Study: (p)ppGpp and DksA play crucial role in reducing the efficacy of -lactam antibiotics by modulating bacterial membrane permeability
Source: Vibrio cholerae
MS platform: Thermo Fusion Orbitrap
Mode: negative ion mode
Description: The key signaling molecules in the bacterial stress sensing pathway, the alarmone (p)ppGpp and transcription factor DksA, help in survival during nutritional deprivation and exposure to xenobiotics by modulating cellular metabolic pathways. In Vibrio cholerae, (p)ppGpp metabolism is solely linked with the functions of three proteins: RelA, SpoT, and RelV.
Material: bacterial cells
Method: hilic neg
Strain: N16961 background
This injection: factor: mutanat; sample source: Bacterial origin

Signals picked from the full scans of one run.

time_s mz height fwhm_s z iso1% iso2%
218 841.1910 2.6e4 32 1 40 -
218 265.9158 1.7e4 23 - - -
218 879.1441 1.6e4 19 1 38 -
218 268.2392 1.6e4 19 - - -
218 839.2125 1.4e4 25 - - -
218 598.1501 1.2e4 18 - - -
218 834.0694 1.0e4 14 - - -
218 494.0531 8.6e3 16 - - -
218 917.1221 7.8e3 30 - - -
218 447.1371 7.6e3 18 - - -
218 796.1136 7.1e3 11 - - -
218 361.0090 6.9e3 41 - - -
218 385.0093 6.7e3 34 - - -
218 265.0585 6.0e3 35 - - -
218 632.0725 5.5e3 30 - - -
218 686.2040 5.2e3 9 - - -
219 456.0790 4.2e4 14 1 20 -
219 418.1232 2.9e4 14 1 19 -
219 368.0251 1.9e4 41 - - -
219 267.1233 1.2e4 14 - - -
219 265.9198 1.1e4 30 - - -
219 760.1366 1.0e4 12 - - -
219 268.2352 1.0e4 30 - - -
219 282.0847 9.5e3 41 - - -
219 534.1705 8.6e3 16 - - -
219 724.1599 8.3e3 11 - - -
219 836.0677 8.2e3 12 - - -
219 350.0799 7.9e3 16 - - -
219 863.1726 6.0e3 16 - - -
219 450.0156 5.4e3 25 - - -
219 451.0103 5.0e3 25 - - -
221 187.0976 2.7e4 12 - - -
221 530.0117 2.2e4 16 1 19 -
223 231.1351 4.4e4 12 - - -
223 492.0558 2.0e4 16 - - -
223 232.0828 8.4e3 9 - - -
225 565.9884 3.5e4 11 1 14 67
225 528.0324 2.2e4 16 - - -
225 603.9622 1.7e4 11 - - -
225 601.9650 1.6e4 12 - - -
225 530.0292 1.4e4 16 - - -
225 540.0404 1.1e4 18 - - -
225 550.0142 8.2e3 12 - - -
225 201.1245 8.0e3 9 - - -
225 569.9827 6.9e3 12 - - -
225 603.9443 6.8e3 9 - - -
225 191.0210 6.1e3 32 - - -
225 404.0019 5.5e3 41 - - -
227 296.1002 2.9e4 35 - - -
227 641.9180 1.1e4 11 - - -
227 639.9212 1.0e4 14 - - -
227 715.8503 1.0e4 11 - - -
227 605.9597 8.8e3 9 - - -
227 193.0717 8.4e3 25 - - -
227 713.8531 7.8e3 7 - - -
227 566.7986 6.4e3 9 - - -
227 605.9418 6.1e3 12 - - -
227 108.0203 5.7e3 51 - - -
228 118.9306 5.3e4 11 - - -
228 151.0390 3.5e4 25 - - -
228 331.9808 7.9e3 18 - - -
228 406.9496 7.6e3 25 - - -
228 158.9117 6.4e3 71 - - -
228 229.0485 6.1e3 16 - - -
228 375.8349 5.3e3 16 - - -
228 348.0541 4.9e3 9 - - -
230 234.0036 4.6e4 21 - - -
230 299.9046 4.3e4 18 - - -
230 317.9650 1.4e4 18 - - -
230 321.9044 1.3e4 16 - - -
230 301.0918 9.3e3 18 - - -
230 708.7283 8.6e3 12 - - -
230 634.7964 7.8e3 16 - - -
230 196.0476 7.2e3 23 - - -
230 107.0361 6.6e3 23 - - -
230 124.0402 5.5e3 99 - - -
230 156.0665 5.4e3 51 - - -
232 337.8786 2.7e4 16 - - -
232 261.9486 2.1e4 18 - - -
232 560.8636 1.8e4 14 - - -
232 208.0477 1.4e4 27 - - -
232 558.8663 1.2e4 14 - - -
232 185.1547 9.9e3 44 - - -
232 562.8609 9.8e3 12 - - -
232 154.0369 9.2e3 41 - - -
232 232.0453 8.6e3 21 - - -
232 339.0477 7.8e3 16 - - -
232 544.8896 6.4e3 12 - - -
232 336.1586 6.2e3 7 - - -
232 208.9347 5.8e3 23 - - -
232 339.8760 5.7e3 12 - - -
232 559.6767 5.6e3 12 - - -
232 631.6120 5.5e3 11 - - -
232 288.1567 5.2e3 7 - - -
232 445.7728 5.1e3 12 - - -
234 317.9102 3.1e4 18 - - -
234 319.9073 3.0e4 19 - - -
234 225.9718 2.7e4 18 - - -
234 208.0008 1.8e4 18 - - -
234 283.9306 1.2e4 16 - - -
234 269.0548 1.1e4 35 - - -
234 218.0296 1.1e4 18 - - -
234 177.0921 9.8e3 133 - - -
234 371.8401 9.4e3 16 - - -
234 303.9334 8.7e3 14 - - -
234 209.9979 8.1e3 16 - - -
234 636.7933 7.6e3 11 - - -
234 178.0370 7.3e3 27 - - -
234 108.0215 7.2e3 158 - - -
234 321.9520 6.7e3 12 - - -
234 166.0369 6.0e3 25 - - -
234 364.0668 5.9e3 18 - - -
235 259.9515 3.3e4 16 - - -
235 358.1986 3.3e4 28 - - -
235 181.0479 2.9e4 21 - - -
235 307.9362 2.6e4 18 1 16 47
235 248.0193 2.5e4 25 - - -
235 243.9776 2.2e4 16 - - -
235 281.9335 1.8e4 16 - - -
235 182.0319 1.2e4 21 - - -
235 301.9022 1.2e4 16 - - -
235 373.8372 1.2e4 16 - - -
235 340.0223 1.1e4 19 - - -
235 304.0634 1.0e4 18 - - -
235 707.5416 9.7e3 14 - - -
235 447.7699 9.1e3 14 - - -
235 633.6091 8.9e3 11 - - -
235 168.8575 8.8e3 44 - - -
235 195.0510 7.9e3 44 - - -
235 523.6995 7.8e3 14 - - -
235 521.7024 7.8e3 14 - - -
235 224.9782 7.6e3 23 - - -
235 291.9624 7.2e3 14 - - -
235 360.9032 7.2e3 14 - - -
235 409.8140 7.2e3 11 - - -
235 221.0667 6.6e3 51 - - -
235 449.7674 6.1e3 11 - - -
235 250.9938 6.1e3 12 - - -
235 705.5448 6.1e3 12 - - -
235 301.9363 5.7e3 12 - - -
235 433.6486 5.6e3 30 - - -
235 412.9803 5.3e3 11 - - -
235 185.0819 5.0e3 14 - - -
237 302.0664 3.3e4 21 - - -
237 146.9658 2.1e4 30 - - -
237 137.9178 1.6e4 41 - - -
237 196.0727 1.3e4 21 - - -
237 245.9747 1.2e4 16 - - -
237 211.0013 9.9e3 7 - - -
237 283.7862 8.9e3 44 - - -
237 213.0378 7.7e3 9 - - -
237 138.0420 6.4e3 12 - - -
237 557.6791 6.3e3 14 - - -
237 709.5389 6.2e3 14 - - -
237 183.1026 5.4e3 23 - - -
237 130.0508 5.2e3 51 - - -
237 411.8113 5.0e3 11 - - -
237 207.1391 5.0e3 41 - - -
239 110.8999 1.9e4 55 - - -
239 180.0162 1.5e4 23 - - -
239 166.8605 9.6e3 44 - - -
239 350.0511 8.7e3 21 - - -
239 145.9496 6.8e3 19 - - -
239 691.5677 6.6e3 16 - - -
239 468.2477 5.1e3 28 - - -
241 144.0664 1.3e4 11 - - -
241 372.9884 6.8e3 96 - - -
241 412.6215 6.0e3 35 - - -
241 173.0042 5.1e3 25 - - -
242 93.0456 1.7e4 9 - - -
242 134.9432 1.4e4 55 - - -
242 262.7590 1.2e4 48 - - -
242 282.8089 6.8e3 46 - - -
242 327.0950 6.7e3 11 - - -
242 118.9693 5.8e3 58 - - -
242 384.8309 5.1e3 12 - - -
244 177.0404 4.8e4 37 - - -
244 119.9468 3.5e4 44 - - -
244 120.9276 2.5e4 53 - - -
244 242.7903 2.2e4 50 - - -
244 102.9567 1.9e4 51 - - -
244 361.1731 1.6e4 27 - - -
244 257.1508 1.5e4 11 - - -
244 468.5827 1.3e4 35 - - -
244 359.7161 1.2e4 46 - - -
244 222.9681 1.1e4 27 - - -
244 276.8249 1.1e4 30 - - -
244 203.1037 8.6e3 35 - - -
244 162.8423 8.4e3 27 - - -
244 288.0839 8.4e3 27 - - -
244 278.8222 7.3e3 44 - - -
244 104.9537 7.1e3 28 - - -
244 180.0527 7.1e3 18 - - -
244 343.7420 7.0e3 44 - - -
244 366.7703 6.7e3 43 - - -
244 388.6583 6.6e3 39 - - -
244 302.7462 6.5e3 28 - - -
244 240.7983 6.2e3 11 - - -
244 324.9138 5.9e3 39 - - -
244 364.7731 5.9e3 37 - - -
244 114.9339 5.5e3 51 - - -
244 120.9287 4.9e3 32 - - -
246 257.8193 3.9e4 46 - - -
246 220.9710 2.0e4 51 - - -
246 268.7933 1.2e4 37 - - -
246 279.2331 1.1e4 142 - - -
246 290.8405 1.1e4 48 - - -
246 300.8693 1.0e4 48 - - -
246 560.4867 9.8e3 34 - - -
246 478.5651 9.5e3 41 - - -
246 764.3133 9.0e3 25 - - -
246 986.1109 8.9e3 35 - - -
246 164.8393 8.5e3 23 - - -
246 264.0339 7.5e3 28 - - -
246 341.7448 6.9e3 7 - - -
246 302.8668 6.6e3 41 - - -
246 990.1057 6.4e3 28 - - -
246 618.4452 6.0e3 34 - - -
246 500.6594 5.5e3 21 - - -
246 408.9465 5.4e3 53 - - -
246 352.7548 5.3e3 18 - - -
246 238.8011 5.1e3 18 - - -
246 178.9429 4.9e3 20 - - -
248 135.9208 4.4e4 50 - - -
248 255.8222 4.1e4 46 - - -
248 152.9862 2.5e4 23 - - -
248 314.7259 2.3e4 41 - - -
248 259.8164 1.5e4 39 - - -
248 121.9439 1.3e4 39 - - -
248 186.8285 1.1e4 43 - - -
248 222.0304 1.0e4 46 - - -
248 130.9574 9.9e3 50 - - -
248 285.7834 9.6e3 43 - - -
248 292.8378 9.0e3 43 - - -
248 357.7189 8.9e3 44 - - -
248 509.5786 8.1e3 39 - - -
248 612.4538 7.3e3 37 - - -
248 280.0078 7.2e3 28 - - -
248 310.8982 6.7e3 50 - - -
248 762.3163 6.6e3 20 - - -
248 286.8538 6.5e3 48 - - -
248 270.7907 6.0e3 35 - - -
248 232.0592 5.9e3 14 - - -
248 287.7807 5.3e3 27 - - -
248 782.2846 5.1e3 12 - - -
248 598.4773 5.0e3 35 - - -
250 185.0221 3.2e4 11 - - -
250 482.5595 2.5e4 43 - - -
250 706.3548 1.4e4 30 - - -
250 464.5878 1.4e4 39 - - -
250 554.4947 1.3e4 35 - - -
250 199.0725 1.2e4 9 - - -
250 162.9398 1.2e4 35 - - -
250 614.4508 1.1e4 35 - - -
250 542.5151 1.1e4 39 - - -
250 266.7961 1.1e4 39 - - -
250 237.0149 1.1e4 23 - - -
250 187.0379 1.0e4 21 - - -
250 244.1304 1.0e4 35 - - -
250 361.7133 9.1e3 39 - - -
250 492.2135 8.8e3 9 - - -
250 140.9860 8.7e3 115 - - -
250 342.7259 8.0e3 32 - - -
250 127.0763 6.0e3 51 - - -
250 226.9367 5.6e3 34 - - -
250 340.7287 5.5e3 35 - - -
250 388.6641 5.4e3 11 - - -
250 552.4978 5.2e3 27 - - -
251 278.0551 5.3e4 28 1 12 36
251 94.9249 4.7e4 48 - - -
251 112.8959 3.0e4 51 - - -
251 406.6296 2.9e4 44 - - -
251 274.0935 2.0e4 11 - - -
251 556.4921 2.0e4 35 - - -
251 306.0581 1.6e4 16 - - -
251 392.6527 1.6e4 44 - - -
251 410.6242 1.6e4 35 - - -
251 558.4893 1.5e4 37 - - -
251 252.9888 1.4e4 37 - - -
251 287.1250 1.3e4 20 - - -
251 708.3520 1.2e4 30 - - -
251 692.3781 9.9e3 35 - - -
251 988.1083 8.5e3 35 - - -
251 674.4070 8.0e3 37 - - -
251 248.9734 7.9e3 142 - - -
251 394.6501 7.8e3 39 - - -
251 524.5442 7.6e3 25 - - -
251 164.8394 7.6e3 9 - - -
251 634.4195 7.1e3 34 - - -
251 219.8455 5.9e3 14 - - -
251 526.5413 5.7e3 19 - - -
251 118.0409 5.4e3 174 - - -
253 334.6942 5.8e4 46 - - -
253 330.6999 4.1e4 46 - - -
253 184.8314 3.7e4 50 - - -
253 260.7615 3.6e4 50 - - -
253 182.8345 3.6e4 48 - - -
253 116.0352 2.8e4 11 - - -
253 318.7202 2.7e4 44 - - -
253 74.0246 1.9e4 12 - - -
253 219.9785 1.8e4 9 - - -
253 404.6324 1.4e4 46 - - -
253 688.3834 1.3e4 41 - - -
253 153.0304 1.2e4 30 - - -
253 630.4247 1.2e4 35 - - -
253 244.7875 1.1e4 50 - - -
253 294.1793 1.1e4 58 - - -
253 329.1527 1.1e4 41 - - -
253 115.9205 9.7e3 69 - - -
253 417.1015 9.3e3 27 - - -
253 628.4277 8.6e3 34 - - -
253 686.3866 8.3e3 41 - - -
253 702.3601 7.9e3 32 - - -
253 314.7310 7.7e3 39 - - -
253 159.0298 6.1e3 18 - - -
253 209.8535 6.0e3 43 - - -
253 312.7338 5.9e3 30 - - -
253 435.6462 5.4e3 18 - - -
255 256.7672 5.0e4 50 - - -
255 477.1728 4.9e4 21 1 20 -
255 316.7230 3.9e4 46 - - -
255 408.6269 2.9e4 39 - - -
255 281.0362 2.8e4 11 - - -
255 336.6916 2.7e4 43 - - -
255 480.5622 2.5e4 43 - - -
255 484.5567 2.0e4 34 - - -
255 240.7933 1.6e4 50 - - -
255 485.2731 1.5e4 11 - - -
255 690.3808 1.4e4 39 - - -
255 320.7174 1.3e4 41 - - -
255 704.3574 1.2e4 37 - - -
255 513.1497 1.0e4 19 - - -
255 486.5542 9.5e3 34 - - -
255 96.9219 8.9e3 48 - - -
255 544.5126 8.7e3 27 - - -
255 213.1861 7.0e3 197 - - -
255 300.7491 6.9e3 50 - - -
255 338.6890 6.8e3 41 - - -
255 127.0148 6.4e3 48 - - -
255 670.4131 6.2e3 25 - - -
255 256.0941 5.9e3 20 - - -
255 425.9204 5.6e3 27 - - -
255 223.0241 5.5e3 14 - - -
255 200.1737 5.4e3 53 - - -
255 126.0195 5.2e3 18 - - -
257 139.0229 3.3e4 213 - - -
257 151.0611 2.0e4 34 - - -
257 367.1360 1.6e4 11 - - -
257 538.5206 1.0e4 34 - - -
257 672.4100 9.9e3 32 - - -
257 382.8864 7.7e3 149 - - -
257 254.9860 7.6e3 23 - - -
257 359.1252 6.8e3 11 - - -
257 85.0042 5.3e3 25 - - -
258 302.0995 1.1e4 28 - - -
258 162.9779 8.3e3 21 - - -
258 507.5812 7.0e3 39 - - -
258 780.2871 6.2e3 25 - - -
258 158.1266 5.7e3 112 - - -
258 583.5111 5.0e3 25 - - -
260 127.0011 5.5e4 43 - - -
260 466.5851 1.9e4 37 - - -
260 240.0015 1.4e4 48 - - -
260 466.0121 1.2e4 28 - - -
260 616.4480 1.1e4 37 - - -
260 370.2349 8.5e3 11 - - -
260 710.3491 7.2e3 30 - - -
260 694.3753 6.7e3 34 - - -
260 256.9029 6.7e3 25 - - -
260 305.0993 5.7e3 23 - - -
260 298.7520 5.1e3 27 - - -
262 145.0141 5.6e4 28 - - -
262 400.1462 3.2e4 30 - - -
262 540.5178 1.4e4 35 - - -
262 112.8970 1.4e4 51 - - -
262 390.6553 1.4e4 44 - - -
262 178.9518 1.2e4 27 - - -
262 632.4221 1.1e4 43 - - -
262 280.8118 6.8e3 48 - - -
262 374.8020 5.5e3 30 - - -
262 766.3110 5.2e3 23 - - -
262 581.5140 5.1e3 23 - - -
264 206.0169 1.3e4 37 - - -
264 338.0187 1.2e4 23 - - -
264 198.0748 8.9e3 39 - - -
264 185.0819 5.6e3 27 - - -
265 326.1095 5.3e4 19 1 13 -
265 204.0199 3.8e4 37 - - -
265 464.0149 1.6e4 28 - - -
265 385.1619 1.6e4 28 - - -
265 355.1090 1.4e4 34 - - -
265 300.0857 1.2e4 41 - - -
265 188.0460 1.2e4 37 - - -
265 99.9256 1.2e4 83 - - -
265 316.9950 9.5e3 27 - - -
265 405.9218 9.1e3 18 - - -
265 187.0472 6.9e3 23 - - -
265 398.1307 6.5e3 30 - - -
265 428.0385 6.3e3 18 - - -
265 155.0097 5.2e3 23 - - -
